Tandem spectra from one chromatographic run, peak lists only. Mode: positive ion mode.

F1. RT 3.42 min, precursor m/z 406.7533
m/z	Rel. Int.
89.061	1.00
133.087	0.99
177.113	0.58
155.099	0.33
124.083	0.30
80.056	0.26
221.139	0.16
199.125	0.15
168.107	0.11
134.089	0.10

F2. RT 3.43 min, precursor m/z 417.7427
m/z	Rel. Int.
89.060	1.00
133.087	0.76
144.078	0.40
188.103	0.36
166.091	0.33
177.112	0.32
210.120	0.30
276.157	0.11
254.142	0.11
221.137	0.10

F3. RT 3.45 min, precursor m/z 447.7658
m/z	Rel. Int.
89.060	1.00
166.091	0.72
133.087	0.65
439.254	0.61
144.078	0.31
210.115	0.29
177.114	0.23
439.746	0.22
199.127	0.21
428.763	0.21

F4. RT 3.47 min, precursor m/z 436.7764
m/z	Rel. Int.
133.086	1.00
89.060	0.75
177.112	0.65
199.125	0.23
435.221	0.21
428.262	0.21
243.149	0.18
221.139	0.18
265.163	0.16
144.078	0.14

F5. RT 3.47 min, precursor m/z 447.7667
m/z	Rel. Int.
89.060	1.00
133.089	0.59
439.255	0.54
177.112	0.51
166.092	0.49
188.105	0.46
439.755	0.37
210.116	0.37
232.132	0.36
428.267	0.21

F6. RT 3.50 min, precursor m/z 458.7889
m/z	Rel. Int.
133.086	1.00
89.061	0.90
177.112	0.67
457.234	0.59
221.141	0.34
166.091	0.25
188.108	0.24
199.124	0.23
207.091	0.17
265.166	0.15

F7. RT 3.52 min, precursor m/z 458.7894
m/z	Rel. Int.
89.060	1.00
133.086	0.63
177.113	0.53
221.140	0.39
155.100	0.21
166.092	0.19
457.239	0.18
144.078	0.16
102.068	0.16
188.102	0.14

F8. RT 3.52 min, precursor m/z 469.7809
m/z	Rel. Int.
89.061	1.00
133.086	0.78
461.267	0.69
188.106	0.62
450.274	0.48
177.112	0.46
461.777	0.35
221.140	0.34
232.129	0.33
144.078	0.33

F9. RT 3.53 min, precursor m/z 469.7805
m/z	Rel. Int.
89.060	1.00
133.085	0.76
461.266	0.47
177.112	0.39
166.093	0.32
232.130	0.27
221.136	0.25
210.119	0.25
458.785	0.22
144.078	0.20

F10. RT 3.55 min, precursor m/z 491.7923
m/z	Rel. Int.
89.061	1.00
133.086	0.79
483.282	0.41
177.113	0.33
483.781	0.24
232.130	0.23
210.118	0.21
188.106	0.21
254.147	0.20
480.804	0.20

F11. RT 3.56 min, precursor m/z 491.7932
m/z	Rel. Int.
483.278	1.00
89.060	0.91
133.088	0.78
188.104	0.52
221.140	0.42
483.783	0.40
177.113	0.36
484.286	0.34
210.119	0.32
254.147	0.30

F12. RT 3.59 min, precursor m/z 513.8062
m/z	Rel. Int.
133.086	1.00
89.061	0.98
513.805	0.96
505.292	0.84
505.790	0.56
177.114	0.49
232.131	0.41
502.822	0.26
188.105	0.24
210.120	0.24

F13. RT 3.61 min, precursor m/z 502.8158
m/z	Rel. Int.
89.060	1.00
133.086	0.92
177.112	0.76
188.104	0.48
501.266	0.27
243.157	0.25
265.167	0.24
199.126	0.22
221.143	0.16
102.068	0.14

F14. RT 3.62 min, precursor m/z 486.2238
m/z	Rel. Int.
349.139	1.00
345.146	0.56
486.224	0.36
168.067	0.34
138.091	0.29
350.145	0.28
182.081	0.17
304.120	0.11
289.115	0.10
346.149	0.07

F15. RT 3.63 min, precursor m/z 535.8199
m/z	Rel. Int.
133.086	1.00
535.819	0.85
527.309	0.84
527.810	0.66
89.060	0.64
177.113	0.53
525.329	0.36
221.141	0.31
232.129	0.28
188.102	0.27

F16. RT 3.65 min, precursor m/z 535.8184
m/z	Rel. Int.
89.061	1.00
133.086	0.96
527.307	0.76
535.816	0.70
527.808	0.58
188.105	0.36
177.112	0.36
254.144	0.28
525.333	0.25
221.140	0.25

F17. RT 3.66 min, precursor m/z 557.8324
m/z	Rel. Int.
557.831	1.00
89.061	0.76
549.319	0.73
133.087	0.72
177.114	0.27
254.145	0.26
547.343	0.22
549.816	0.21
166.089	0.16
546.841	0.14

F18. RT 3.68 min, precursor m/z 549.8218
m/z	Rel. Int.
89.060	1.00
133.086	0.85
177.113	0.72
155.100	0.31
188.104	0.29
144.078	0.23
276.158	0.22
210.117	0.20
166.092	0.18
221.135	0.17

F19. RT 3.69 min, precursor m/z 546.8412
m/z	Rel. Int.
133.085	1.00
89.060	0.63
177.112	0.61
243.151	0.40
199.126	0.30
103.043	0.26
545.294	0.24
221.135	0.20
166.089	0.18
80.056	0.16

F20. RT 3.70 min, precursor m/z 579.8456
m/z	Rel. Int.
133.086	1.00
89.061	0.99
579.847	0.88
177.113	0.63
571.332	0.61
571.835	0.46
193.052	0.34
232.129	0.30
568.859	0.28
144.077	0.28

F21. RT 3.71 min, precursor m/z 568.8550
m/z	Rel. Int.
89.061	1.00
133.086	0.77
177.115	0.73
221.139	0.47
188.105	0.33
567.298	0.32
124.081	0.25
166.090	0.20
144.078	0.18
199.127	0.17

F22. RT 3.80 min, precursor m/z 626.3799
m/z	Rel. Int.
623.033	1.00
624.034	0.28
133.087	0.19
89.060	0.13
177.111	0.10
623.876	0.09
221.139	0.08
541.005	0.05
155.101	0.04
624.377	0.04

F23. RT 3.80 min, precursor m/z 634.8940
m/z	Rel. Int.
89.060	1.00
177.113	0.69
634.893	0.51
633.342	0.47
243.156	0.41
133.087	0.39
232.133	0.29
221.139	0.27
87.042	0.20
188.102	0.20

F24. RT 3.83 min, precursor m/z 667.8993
m/z	Rel. Int.
667.894	1.00
133.086	0.52
659.390	0.33
89.062	0.31
665.421	0.23
177.117	0.21
656.912	0.20
276.156	0.15
254.147	0.11
188.104	0.11

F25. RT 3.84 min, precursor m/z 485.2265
m/z	Rel. Int.
485.230	1.00
457.221	0.47
442.208	0.15
483.210	0.11
428.212	0.10
429.214	0.09
89.060	0.08
133.085	0.08
349.144	0.08
345.141	0.08

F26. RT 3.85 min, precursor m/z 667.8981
m/z	Rel. Int.
667.898	1.00
133.087	1.00
89.060	0.98
177.111	0.58
199.127	0.49
102.068	0.31
221.141	0.31
665.914	0.27
659.885	0.22
659.390	0.22

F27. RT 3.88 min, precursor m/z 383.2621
m/z	Rel. Int.
304.214	1.00
83.049	0.37
115.075	0.29
304.714	0.21
127.075	0.09
84.051	0.09
341.027	0.08
305.213	0.08
346.226	0.07
158.121	0.07

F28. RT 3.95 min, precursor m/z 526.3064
m/z	Rel. Int.
133.086	1.00
89.060	0.66
177.112	0.65
166.091	0.47
144.077	0.33
188.101	0.33
199.129	0.18
210.113	0.16
254.138	0.15
520.974	0.14

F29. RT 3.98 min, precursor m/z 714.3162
m/z	Rel. Int.
714.312	1.00
467.169	0.14
466.164	0.11
271.146	0.08
299.069	0.08
385.212	0.08
468.157	0.07
589.240	0.07
229.136	0.06
696.311	0.06

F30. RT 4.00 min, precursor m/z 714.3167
m/z	Rel. Int.
714.317	1.00
466.166	0.23
299.068	0.14
341.147	0.07
384.191	0.07
467.167	0.07
590.237	0.07
273.156	0.06
589.231	0.05
448.157	0.05

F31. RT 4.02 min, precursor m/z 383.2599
m/z	Rel. Int.
304.213	1.00
83.049	0.51
383.262	0.46
304.716	0.42
115.075	0.27
304.140	0.05
164.074	0.04
295.711	0.04
113.060	0.04
186.147	0.03

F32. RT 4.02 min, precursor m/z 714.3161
m/z	Rel. Int.
714.317	1.00
466.163	0.20
299.071	0.08
481.252	0.07
589.238	0.06
148.080	0.06
467.168	0.06
696.300	0.05
468.171	0.05
424.160	0.04

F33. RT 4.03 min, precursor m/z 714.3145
m/z	Rel. Int.
714.314	1.00
466.161	0.16
299.070	0.13
590.238	0.08
467.164	0.07
509.269	0.06
696.309	0.06
192.067	0.05
273.165	0.05
589.239	0.05

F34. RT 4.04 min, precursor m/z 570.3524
m/z	Rel. Int.
133.087	1.00
89.060	0.85
177.113	0.53
199.122	0.29
188.104	0.25
243.146	0.22
287.169	0.18
265.164	0.16
236.147	0.16
144.078	0.16

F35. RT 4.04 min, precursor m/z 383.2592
m/z	Rel. Int.
304.213	1.00
83.050	0.53
304.715	0.39
383.261	0.37
115.075	0.24
305.214	0.09
295.210	0.04
127.080	0.04
99.080	0.04
128.107	0.03

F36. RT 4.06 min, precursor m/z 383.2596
m/z	Rel. Int.
304.213	1.00
383.261	0.39
83.050	0.30
304.715	0.28
115.076	0.17
305.213	0.06
128.104	0.03
300.222	0.02
295.201	0.02
186.149	0.02

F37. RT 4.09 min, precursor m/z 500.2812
m/z	Rel. Int.
500.285	1.00
380.330	0.71
381.332	0.31
133.089	0.19
317.040	0.10
87.045	0.08
257.144	0.07
145.099	0.06
316.797	0.06
449.277	0.06

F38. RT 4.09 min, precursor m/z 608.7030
m/z	Rel. Int.
180.103	1.00
303.173	0.35
133.087	0.34
177.113	0.30
89.060	0.26
301.154	0.20
199.129	0.18
606.325	0.17
181.105	0.13
221.142	0.12

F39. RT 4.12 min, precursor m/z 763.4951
m/z	Rel. Int.
763.496	1.00
605.396	0.23
606.401	0.11
546.360	0.10
416.303	0.10
434.305	0.09
684.389	0.08
607.425	0.08
588.385	0.07
540.008	0.06

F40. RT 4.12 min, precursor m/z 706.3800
m/z	Rel. Int.
706.383	1.00
458.226	0.21
89.060	0.15
644.014	0.12
273.128	0.11
357.179	0.11
343.173	0.10
275.140	0.10
355.904	0.10
359.152	0.10

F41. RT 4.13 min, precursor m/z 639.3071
m/z	Rel. Int.
639.304	1.00
429.165	0.88
301.155	0.85
431.184	0.29
89.058	0.29
329.150	0.24
133.085	0.19
328.143	0.17
430.172	0.17
302.163	0.16

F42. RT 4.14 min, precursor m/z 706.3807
m/z	Rel. Int.
706.380	1.00
458.227	0.24
343.167	0.18
438.209	0.17
643.997	0.14
89.060	0.13
459.220	0.13
298.078	0.13
310.147	0.12
301.126	0.11

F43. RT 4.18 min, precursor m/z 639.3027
m/z	Rel. Int.
639.301	1.00
301.156	0.57
429.167	0.37
329.146	0.12
430.172	0.11
431.179	0.11
328.142	0.06
285.124	0.05
411.148	0.05
621.300	0.05

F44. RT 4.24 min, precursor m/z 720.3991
m/z	Rel. Int.
720.393	1.00
371.181	0.16
591.318	0.11
377.020	0.10
551.310	0.10
357.164	0.09
472.206	0.08
273.166	0.08
343.164	0.08
370.183	0.07

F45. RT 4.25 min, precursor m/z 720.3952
m/z	Rel. Int.
720.399	1.00
650.016	0.13
236.797	0.10
148.077	0.09
718.356	0.09
166.094	0.08
472.253	0.08
591.321	0.08
597.091	0.08
676.412	0.07

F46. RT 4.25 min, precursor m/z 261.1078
m/z	Rel. Int.
252.271	1.00
242.935	0.77
236.982	0.70
108.094	0.61
233.083	0.61
166.120	0.57
127.971	0.48
210.899	0.48
191.077	0.45
185.053	0.41

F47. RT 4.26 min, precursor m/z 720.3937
m/z	Rel. Int.
720.399	1.00
343.168	0.19
371.181	0.18
284.140	0.17
341.149	0.11
428.270	0.11
344.179	0.10
718.383	0.09
298.155	0.09
717.374	0.08

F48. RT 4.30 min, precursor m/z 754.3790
m/z	Rel. Int.
754.387	1.00
343.169	0.51
506.229	0.28
268.129	0.19
357.176	0.18
148.078	0.18
344.166	0.17
310.154	0.12
752.352	0.11
513.282	0.11

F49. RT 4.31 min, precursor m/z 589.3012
m/z	Rel. Int.
589.305	1.00
464.222	0.32
465.225	0.23
346.190	0.16
348.207	0.13
466.234	0.12
406.214	0.10
392.199	0.09
347.196	0.07
586.055	0.05

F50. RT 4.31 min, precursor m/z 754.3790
m/z	Rel. Int.
754.386	1.00
343.165	0.78
506.234	0.64
507.253	0.22
507.230	0.20
191.080	0.19
273.175	0.19
372.200	0.19
370.177	0.17
352.170	0.16

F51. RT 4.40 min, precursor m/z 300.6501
m/z	Rel. Int.
289.108	1.00
176.067	0.96
218.117	0.93
149.072	0.92
107.061	0.92
167.082	0.69
145.060	0.59
144.071	0.28
172.062	0.25
243.160	0.25

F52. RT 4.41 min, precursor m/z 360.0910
m/z	Rel. Int.
210.023	1.00
164.016	0.38
136.023	0.31
192.009	0.13
194.029	0.13
121.065	0.10
342.085	0.09
184.043	0.08
358.291	0.07
211.024	0.07

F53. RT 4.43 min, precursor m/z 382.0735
m/z	Rel. Int.
382.075	1.00
304.215	0.15
332.146	0.11
83.050	0.10
162.009	0.10
319.156	0.10
145.959	0.09
154.928	0.08
135.086	0.08
269.191	0.08

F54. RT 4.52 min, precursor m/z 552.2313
m/z	Rel. Int.
529.211	1.00
431.247	0.28
413.236	0.23
395.230	0.22
511.203	0.20
530.215	0.19
531.216	0.15
547.228	0.13
414.243	0.13
493.211	0.12

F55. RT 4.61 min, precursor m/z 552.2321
m/z	Rel. Int.
529.214	1.00
413.235	0.43
395.234	0.29
530.222	0.28
511.207	0.24
493.189	0.16
547.216	0.12
102.067	0.11
431.258	0.09
531.210	0.09

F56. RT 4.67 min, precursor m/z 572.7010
m/z	Rel. Int.
456.216	1.00
266.097	0.54
357.280	0.40
292.112	0.37
438.212	0.19
551.193	0.19
482.195	0.19
397.163	0.18
418.182	0.17
526.270	0.17

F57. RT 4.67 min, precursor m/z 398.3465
m/z	Rel. Int.
398.342	1.00
149.012	0.05
277.219	0.04
357.279	0.04
148.122	0.04
115.965	0.03
167.101	0.03
362.818	0.03
83.085	0.03
396.202	0.03

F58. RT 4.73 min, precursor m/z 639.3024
m/z	Rel. Int.
639.300	1.00
301.156	0.63
429.162	0.45
302.164	0.24
329.152	0.21
328.144	0.20
413.166	0.17
430.169	0.15
517.240	0.15
401.151	0.13

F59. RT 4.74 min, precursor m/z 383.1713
m/z	Rel. Int.
383.168	1.00
381.184	0.31
121.103	0.16
323.147	0.14
342.031	0.12
292.836	0.11
373.163	0.10
312.150	0.08
161.134	0.08
273.132	0.08

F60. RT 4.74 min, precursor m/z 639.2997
m/z	Rel. Int.
639.303	1.00
301.156	0.55
431.182	0.27
283.141	0.18
637.287	0.17
516.229	0.15
257.131	0.13
302.152	0.12
429.182	0.12
188.117	0.10

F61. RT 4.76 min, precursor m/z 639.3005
m/z	Rel. Int.
639.301	1.00
301.153	0.64
429.164	0.28
637.285	0.26
431.182	0.18
516.234	0.16
257.132	0.13
328.143	0.12
329.156	0.12
413.178	0.12

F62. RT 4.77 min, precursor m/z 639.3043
m/z	Rel. Int.
639.302	1.00
301.155	0.59
429.170	0.33
431.182	0.19
637.287	0.18
516.228	0.18
257.129	0.16
303.134	0.13
328.144	0.12
517.236	0.11

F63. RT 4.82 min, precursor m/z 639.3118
m/z	Rel. Int.
639.303	1.00
429.165	0.54
301.156	0.53
637.286	0.35
431.179	0.31
516.234	0.25
302.158	0.18
243.154	0.12
303.135	0.12
371.157	0.12

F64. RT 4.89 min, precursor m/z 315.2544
m/z	Rel. Int.
195.110	1.00
289.106	0.73
145.059	0.43
218.117	0.29
172.064	0.18
290.115	0.17
154.062	0.16
306.139	0.16
189.064	0.11
176.067	0.09

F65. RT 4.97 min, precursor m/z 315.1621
m/z	Rel. Int.
289.111	1.00
195.114	0.95
145.058	0.54
144.069	0.39
172.065	0.32
306.137	0.23
290.111	0.23
154.062	0.22
176.068	0.22
273.162	0.19

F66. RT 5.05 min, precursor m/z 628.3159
m/z	Rel. Int.
628.323	1.00
289.108	0.70
527.208	0.41
332.112	0.38
434.216	0.37
526.210	0.27
625.036	0.24
189.065	0.21
172.070	0.19
365.153	0.18

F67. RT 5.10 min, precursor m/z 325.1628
m/z	Rel. Int.
325.165	1.00
265.139	0.18
123.114	0.11
323.183	0.11
126.096	0.04
124.106	0.04
115.074	0.04
147.116	0.04
206.123	0.04
229.923	0.03

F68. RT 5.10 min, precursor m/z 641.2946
m/z	Rel. Int.
343.133	1.00
344.134	0.25
295.098	0.10
639.320	0.10
258.095	0.08
314.235	0.08
606.253	0.08
361.145	0.08
277.204	0.07
323.163	0.07

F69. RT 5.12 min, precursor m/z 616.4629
m/z	Rel. Int.
245.938	1.00
540.005	0.58
616.454	0.57
246.923	0.50
269.939	0.45
247.932	0.45
331.955	0.44
274.932	0.40
413.978	0.39
558.013	0.39

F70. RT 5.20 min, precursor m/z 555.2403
m/z	Rel. Int.
555.244	1.00
553.263	0.55
173.131	0.25
495.225	0.21
145.100	0.15
174.137	0.12
493.248	0.10
169.160	0.09
270.339	0.08
413.261	0.08

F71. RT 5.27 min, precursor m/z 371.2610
m/z	Rel. Int.
371.257	1.00
325.252	0.88
354.248	0.20
353.245	0.19
147.116	0.18
199.149	0.13
211.148	0.09
145.103	0.08
159.115	0.08
326.259	0.08

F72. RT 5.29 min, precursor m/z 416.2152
m/z	Rel. Int.
119.086	1.00
135.080	0.16
120.089	0.10
391.154	0.04
107.087	0.04
129.054	0.03
117.071	0.02
357.143	0.02
111.044	0.02
147.066	0.02

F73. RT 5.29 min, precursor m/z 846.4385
m/z	Rel. Int.
415.213	1.00
119.085	0.59
437.191	0.55
432.235	0.36
281.138	0.32
416.215	0.26
135.080	0.16
433.241	0.11
438.208	0.08
281.099	0.07

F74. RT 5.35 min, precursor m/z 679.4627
m/z	Rel. Int.
679.462	1.00
677.436	0.05
676.511	0.04
240.104	0.03
336.173	0.03
515.301	0.03
394.984	0.03
647.359	0.03
346.245	0.03
357.152	0.03

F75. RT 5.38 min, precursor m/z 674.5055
m/z	Rel. Int.
674.510	1.00
117.092	0.36
357.143	0.21
233.172	0.17
175.132	0.16
657.488	0.13
658.487	0.13
176.133	0.12
359.147	0.09
83.083	0.07

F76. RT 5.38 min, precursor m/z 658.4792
m/z	Rel. Int.
175.134	1.00
117.090	0.65
233.175	0.51
343.139	0.25
658.487	0.25
118.095	0.22
357.145	0.21
209.123	0.19
358.141	0.18
115.077	0.17

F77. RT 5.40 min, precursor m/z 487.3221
m/z	Rel. Int.
487.328	1.00
421.146	0.11
131.084	0.11
291.204	0.11
419.181	0.11
203.142	0.10
237.996	0.10
147.119	0.10
187.155	0.10
405.160	0.10

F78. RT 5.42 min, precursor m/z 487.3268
m/z	Rel. Int.
487.327	1.00
229.164	0.12
413.254	0.11
187.147	0.10
444.152	0.10
357.149	0.09
99.078	0.08
461.193	0.08
425.183	0.08
449.152	0.08

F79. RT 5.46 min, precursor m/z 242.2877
m/z	Rel. Int.
242.285	1.00
85.101	0.16
235.010	0.10
127.075	0.08
181.163	0.08
135.082	0.07
197.186	0.07
150.083	0.06
231.083	0.06

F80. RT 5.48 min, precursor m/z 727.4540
m/z	Rel. Int.
415.282	1.00
413.269	0.99
414.273	0.36
416.281	0.24
417.288	0.15
335.224	0.15
724.322	0.11
357.281	0.11
724.070	0.08
725.161	0.08

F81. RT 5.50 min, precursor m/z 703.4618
m/z	Rel. Int.
355.262	1.00
373.274	0.89
337.254	0.33
374.280	0.27
356.264	0.17
199.152	0.10
357.278	0.09
213.167	0.08
147.117	0.07
227.183	0.07

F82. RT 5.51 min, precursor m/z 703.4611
m/z	Rel. Int.
355.265	1.00
373.275	0.89
337.254	0.37
374.278	0.31
356.264	0.30
355.233	0.13
357.286	0.11
357.143	0.10
338.257	0.10
371.159	0.10

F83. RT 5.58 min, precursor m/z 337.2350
m/z	Rel. Int.
337.234	1.00
302.098	0.06
223.027	0.05
81.071	0.05
303.234	0.05
89.059	0.04
296.154	0.03
247.118	0.03
291.206	0.03

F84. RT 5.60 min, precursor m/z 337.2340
m/z	Rel. Int.
337.239	1.00
127.075	0.09
197.022	0.08
219.130	0.08
211.043	0.06
213.009	0.06
221.131	0.06

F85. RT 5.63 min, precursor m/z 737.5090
m/z	Rel. Int.
737.504	1.00
439.074	0.03
447.289	0.03
437.181	0.03
405.156	0.02
498.172	0.02
598.259	0.02
87.013	0.02
179.084	0.02
262.721	0.02

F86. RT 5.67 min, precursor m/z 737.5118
m/z	Rel. Int.
737.502	1.00
735.518	0.04
734.371	0.03
133.090	0.03
562.633	0.03
389.257	0.03
371.169	0.03
177.093	0.02
496.215	0.02
717.347	0.02

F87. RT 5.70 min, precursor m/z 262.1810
m/z	Rel. Int.
262.183	1.00
229.147	0.25
244.172	0.19
245.175	0.13
214.116	0.06
202.116	0.06
181.162	0.04
205.192	0.03

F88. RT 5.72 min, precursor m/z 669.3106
m/z	Rel. Int.
669.313	1.00
667.332	0.34
609.282	0.26
489.252	0.14
549.272	0.10
547.289	0.09
133.087	0.09
610.297	0.08
607.312	0.08
257.117	0.07

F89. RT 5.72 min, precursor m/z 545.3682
m/z	Rel. Int.
545.365	1.00
231.188	0.07
189.170	0.07
383.159	0.06
145.049	0.05
480.097	0.05
199.172	0.05
312.242	0.05
543.260	0.04
189.032	0.04

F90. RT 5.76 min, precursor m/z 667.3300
m/z	Rel. Int.
667.334	1.00
487.265	0.24
427.239	0.23
190.121	0.19
287.196	0.18
664.335	0.16
359.233	0.16
341.227	0.15
565.255	0.15
124.084	0.13

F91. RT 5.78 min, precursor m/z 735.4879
m/z	Rel. Int.
735.492	1.00
733.345	0.35
133.084	0.27
371.164	0.23
385.177	0.22
733.396	0.14
732.742	0.12
380.936	0.11
217.050	0.10
313.225	0.10

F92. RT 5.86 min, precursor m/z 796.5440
m/z	Rel. Int.
796.552	1.00
793.628	0.11
794.496	0.09
794.362	0.08
371.175	0.08
155.098	0.07
439.237	0.07
187.146	0.06
759.369	0.06
716.563	0.06

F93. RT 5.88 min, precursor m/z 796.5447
m/z	Rel. Int.
796.547	1.00
792.591	0.04
117.098	0.04
253.133	0.03
371.149	0.03
705.888	0.03
264.113	0.03
749.960	0.03
133.084	0.03
794.502	0.03

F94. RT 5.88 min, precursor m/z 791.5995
m/z	Rel. Int.
371.167	1.00
791.592	0.91
693.488	0.71
117.094	0.56
773.591	0.52
275.710	0.51
694.488	0.47
286.785	0.43
582.750	0.41
494.335	0.40

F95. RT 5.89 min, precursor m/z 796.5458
m/z	Rel. Int.
796.547	1.00
737.365	0.05
792.908	0.04
675.471	0.04
677.338	0.04
109.103	0.04
371.168	0.04
189.099	0.03
775.595	0.03
78.042	0.03

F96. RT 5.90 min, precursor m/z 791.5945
m/z	Rel. Int.
791.589	1.00
175.134	0.53
693.487	0.40
233.174	0.39
117.090	0.34
356.240	0.25
283.024	0.25
131.070	0.23
227.145	0.22
617.274	0.22

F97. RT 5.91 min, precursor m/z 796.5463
m/z	Rel. Int.
796.551	1.00
792.576	0.04
232.134	0.03
683.065	0.03
124.081	0.03
177.127	0.03
745.441	0.03
498.299	0.03
147.077	0.03
175.107	0.03

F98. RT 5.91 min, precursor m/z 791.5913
m/z	Rel. Int.
791.587	1.00
175.132	0.81
642.289	0.51
117.090	0.46
693.491	0.42
674.296	0.35
759.199	0.35
385.186	0.33
433.240	0.32
774.568	0.32

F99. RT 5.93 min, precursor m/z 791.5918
m/z	Rel. Int.
693.468	1.00
791.596	0.98
773.557	0.73
133.084	0.54
89.062	0.53
117.091	0.50
775.554	0.40
131.066	0.38
787.427	0.35
273.192	0.33

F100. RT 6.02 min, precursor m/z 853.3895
m/z	Rel. Int.
853.378	1.00
553.273	0.17
555.356	0.13
793.365	0.13
673.322	0.13
851.429	0.13
352.246	0.12
796.406	0.11
404.195	0.10
385.186	0.10

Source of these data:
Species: Homo sapiens
Instrument: maXis impact HD
Preparation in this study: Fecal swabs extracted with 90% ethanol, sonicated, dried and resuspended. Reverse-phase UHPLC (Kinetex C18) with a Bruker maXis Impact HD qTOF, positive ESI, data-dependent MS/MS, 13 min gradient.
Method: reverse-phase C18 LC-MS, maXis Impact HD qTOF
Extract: 90% ethanol-water
Material: stool (fecal swab)
Study: American Gut Phase 1 - Metabolomics
